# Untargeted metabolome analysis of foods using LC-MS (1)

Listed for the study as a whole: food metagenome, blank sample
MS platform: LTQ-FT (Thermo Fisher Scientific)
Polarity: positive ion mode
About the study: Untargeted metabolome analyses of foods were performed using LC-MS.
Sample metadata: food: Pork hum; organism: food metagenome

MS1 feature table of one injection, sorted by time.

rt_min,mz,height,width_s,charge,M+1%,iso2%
9.21,376.871,5.2e4,62,3,54,-
10.21,733.245,6.8e4,27,-,-,-
10.24,198.087,5.6e4,20,-,-,-
10.26,905.933,8.4e4,24,-,-,-
10.26,228.117,6.4e4,18,-,-,-
10.33,1018.485,5.7e4,25,2,129,-
10.33,661.315,5.4e4,30,1,45,-
10.36,905.432,1.3e5,24,1,43,-
10.36,732.238,7.3e4,14,-,-,-
10.36,389.166,7.0e4,22,-,-,-
10.38,679.326,1.4e5,27,-,-,-
10.38,551.219,8.1e4,23,1,25,-
10.38,453.211,6.8e4,15,-,-,-
10.41,792.379,7.8e4,24,2,60,-
10.41,615.272,5.9e4,31,1,48,-
10.44,927.415,6.6e4,8,1,35,-
10.46,701.309,8.1e4,11,2,48,-
10.46,712.298,7.7e4,8,2,83,-
10.46,858.326,5.9e4,6,2,88,-
10.46,836.343,5.3e4,12,2,79,-
10.49,723.291,2.0e5,15,1,23,-
10.49,745.273,1.7e5,13,1,35,-
10.49,767.756,1.2e5,9,2,69,-
10.49,1015.344,1.1e5,9,1,31,-
10.49,621.229,1.1e5,11,2,49,-
10.49,891.299,1.0e5,8,-,-,-
10.49,734.282,1.0e5,11,2,54,-
10.49,687.254,8.4e4,17,1,25,-
10.49,880.308,7.8e4,8,2,70,-
10.49,847.337,6.4e4,9,2,72,-
10.49,869.318,6.1e4,8,2,85,-
10.49,851.298,6.1e4,9,2,78,-
10.49,599.247,6.0e4,9,2,78,-
10.49,993.363,6.0e4,8,1,39,-
10.51,643.210,1.7e5,12,2,63,-
10.51,632.219,1.3e5,12,2,50,-
10.51,756.264,1.2e5,9,2,76,-
10.51,727.255,1.1e5,8,-,-,-
10.51,610.237,8.5e4,12,2,65,-
10.51,603.210,7.3e4,14,2,41,-
10.51,801.249,7.0e4,9,2,78,-
10.51,745.767,5.8e4,12,2,104,-
10.51,547.153,5.5e4,16,-,-,-
10.54,677.205,1.6e5,12,2,50,-
10.54,637.204,1.0e5,12,2,59,-
10.54,508.175,9.7e4,13,-,-,-
10.54,755.242,9.5e4,15,-,-,-
10.54,519.667,7.4e4,13,-,-,-
10.54,671.198,7.3e4,12,-,-,-
10.54,711.196,7.3e4,12,2,79,-
10.54,429.115,6.7e4,11,-,-,-
10.54,739.184,5.3e4,6,-,-,-
10.54,869.236,5.3e4,9,2,66,-
10.56,835.243,1.6e5,12,1,27,-
10.56,339.065,1.1e5,8,-,-,-
10.56,463.110,7.8e4,13,2,48,-
10.56,745.192,6.6e4,14,2,93,-
10.56,761.248,5.5e4,16,2,83,-
10.56,615.141,5.2e4,13,2,58,-
10.59,903.231,7.7e4,12,1,39,-
10.59,689.135,7.2e4,12,2,62,-
10.59,779.186,6.6e4,12,2,96,-
10.59,587.655,6.3e4,13,-,-,-
10.59,823.228,5.3e4,15,-,-,-
10.59,881.167,5.2e4,7,2,66,-
10.61,621.147,1.3e5,12,2,41,-
10.61,565.091,1.1e5,11,-,-,-
10.61,531.097,1.0e5,11,-,-,-
10.61,711.199,1.0e5,8,2,56,-
10.61,599.084,9.3e4,11,2,36,-
10.61,633.078,9.1e4,12,-,-,-
10.61,497.103,8.5e4,15,2,51,-
10.61,575.140,8.3e4,13,-,-,-
10.61,813.179,7.2e4,9,2,85,-
10.61,507.153,7.0e4,17,-,-,-
10.61,643.127,6.9e4,13,-,-,-
10.61,581.147,6.6e4,13,-,-,-
10.61,513.159,5.9e4,12,-,-,-
10.61,705.189,5.5e4,12,2,53,-
10.61,509.034,5.2e4,10,-,-,-
10.61,439.165,5.1e4,25,-,-,-
10.64,859.104,1.6e5,11,1,34,-
10.64,927.092,1.0e5,11,1,26,-
10.64,995.080,8.8e4,8,-,-,-
10.64,757.123,8.4e4,9,2,82,-
10.64,429.116,8.1e4,5,-,-,-
10.64,649.135,8.1e4,6,-,-,-
10.64,769.053,7.6e4,6,-,-,-
10.64,395.122,6.9e4,29,-,-,-
10.64,645.008,6.3e4,7,-,-,-
10.64,893.098,5.9e4,9,-,-,-
10.64,803.048,5.6e4,10,-,-,-
10.64,825.110,5.4e4,10,-,-,-
10.64,712.998,5.4e4,8,-,-,-
10.64,711.115,5.2e4,14,-,-,-
10.66,746.991,1.9e5,10,-,-,-
10.66,814.978,1.6e5,20,-,-,-
10.66,950.953,9.4e4,8,-,-,-
10.66,294.939,8.7e4,10,-,-,-
10.66,701.066,7.7e4,7,2,64,-
10.66,1018.941,7.5e4,8,-,-,-
10.66,667.070,7.1e4,10,-,-,-
10.66,905.028,5.3e4,7,-,-,-
10.66,871.035,5.3e4,7,2,73,-
10.68,577.021,8.3e4,10,-,-,-
10.68,498.901,8.0e4,18,-,-,-
10.68,656.145,8.0e4,33,-,-,-
10.70,271.078,1.7e5,16,-,-,-
10.70,647.986,5.6e4,11,-,-,-
10.73,1024.895,5.6e4,10,-,-,-
10.73,738.037,5.3e4,4,-,-,-
10.75,616.972,1.9e5,10,-,-,-
10.75,639.116,1.4e5,11,-,-,-
10.75,548.984,1.4e5,11,-,-,-
10.75,595.151,1.1e5,11,-,-,-
10.75,888.922,1.0e5,11,-,-,-
10.75,797.073,8.7e4,10,-,-,-
10.75,573.170,8.5e4,8,-,-,-
10.75,391.027,7.1e4,7,-,-,-
10.75,956.910,7.0e4,8,-,-,-
10.75,369.045,6.3e4,10,-,-,-
10.75,368.883,5.8e4,8,-,-,-
10.75,504.858,5.3e4,11,-,-,-
10.75,590.132,5.1e4,8,-,-,-
10.75,436.870,5.1e4,11,-,-,-
10.78,684.959,1.6e5,11,-,-,-
10.78,752.947,1.4e5,10,-,-,-
10.78,617.134,1.4e5,10,-,-,-
10.78,729.085,1.4e5,10,-,-,-
10.78,480.997,1.2e5,10,-,-,-
10.78,661.098,1.0e5,11,-,-,-
10.78,413.009,7.6e4,8,-,-,-
10.78,572.845,6.9e4,10,-,-,-
10.78,640.833,6.5e4,10,-,-,-
10.80,820.934,1.1e5,13,-,-,-
10.80,865.060,8.7e4,11,-,-,-
10.80,602.062,6.3e4,10,-,-,-
10.80,704.044,5.7e4,11,-,-,-
10.80,546.006,5.6e4,10,-,-,-
10.82,430.914,8.0e4,20,-,-,-
10.82,613.993,7.1e4,13,-,-,-
10.82,1109.642,5.5e4,16,-,-,-
10.84,882.965,1.3e5,9,-,-,-
10.84,566.888,1.0e5,10,-,-,-
10.84,634.877,1.0e5,10,-,-,-
10.84,294.939,9.9e4,10,-,-,-
10.84,362.926,7.9e4,18,-,-,-
10.84,838.839,5.9e4,18,-,-,-
10.84,633.580,5.1e4,7,-,-,-
10.87,226.952,8.2e4,20,-,-,-
10.87,702.864,7.4e4,9,-,-,-
10.87,661.030,7.4e4,6,-,-,-
10.87,593.043,6.6e4,7,-,-,-
10.87,770.851,6.4e4,20,-,-,-
10.89,757.214,1.3e5,13,-,-,-
10.89,779.197,1.3e5,14,-,-,-
10.89,644.938,8.8e4,11,-,-,-
10.89,1050.984,8.2e4,13,-,-,-
10.89,559.049,6.6e4,6,-,-,-
10.89,1027.120,6.4e4,6,-,-,-
10.89,813.026,5.6e4,8,-,-,-
10.92,779.034,2.0e5,14,1,26,-
10.92,666.920,1.8e5,12,-,-,-
10.92,915.009,1.8e5,14,1,24,-
10.92,801.178,1.8e5,11,-,-,-
10.92,429.116,1.5e5,16,-,-,-
10.92,734.907,1.4e5,14,-,-,-
10.92,982.998,1.2e5,14,-,-,-
10.92,802.894,1.2e5,14,-,-,-
10.92,869.165,1.2e5,13,-,-,-
10.92,677.052,9.9e4,10,-,-,-
10.92,735.232,8.6e4,13,-,-,-
10.92,613.808,8.4e4,51,-,-,-
10.92,745.040,7.1e4,10,-,-,-
10.92,1006.855,5.9e4,10,-,-,-
10.92,552.429,5.6e4,41,-,-,-
10.92,756.971,5.3e4,11,-,-,-
10.94,305.000,1.8e5,10,-,-,-
10.94,576.951,1.7e5,12,-,-,-
10.94,643.059,1.4e5,12,-,-,-
10.94,769.154,1.2e5,10,-,-,-
10.94,1038.902,1.0e5,10,-,-,-
10.94,757.052,1.0e5,13,-,-,-
10.94,874.973,9.1e4,8,-,-,-
10.94,891.148,8.1e4,11,-,-,-
10.94,806.985,8.1e4,8,-,-,-
10.94,620.996,7.9e4,8,-,-,-
10.94,924.990,6.9e4,8,-,-,-
10.94,840.977,5.9e4,6,-,-,-
10.94,346.027,5.8e4,7,-,-,-
10.94,908.967,5.5e4,10,-,-,-
10.94,795.054,5.3e4,8,-,-,-
10.96,948.932,9.9e4,10,-,-,-
10.96,1061.047,9.6e4,10,-,-,-
10.96,1073.150,8.2e4,7,-,-,-
10.96,1095.132,7.7e4,6,-,-,-
10.96,772.990,7.7e4,8,-,-,-
10.96,1026.982,7.3e4,7,-,-,-
10.96,897.037,7.1e4,8,-,-,-
10.96,1017.245,7.0e4,8,-,-,-
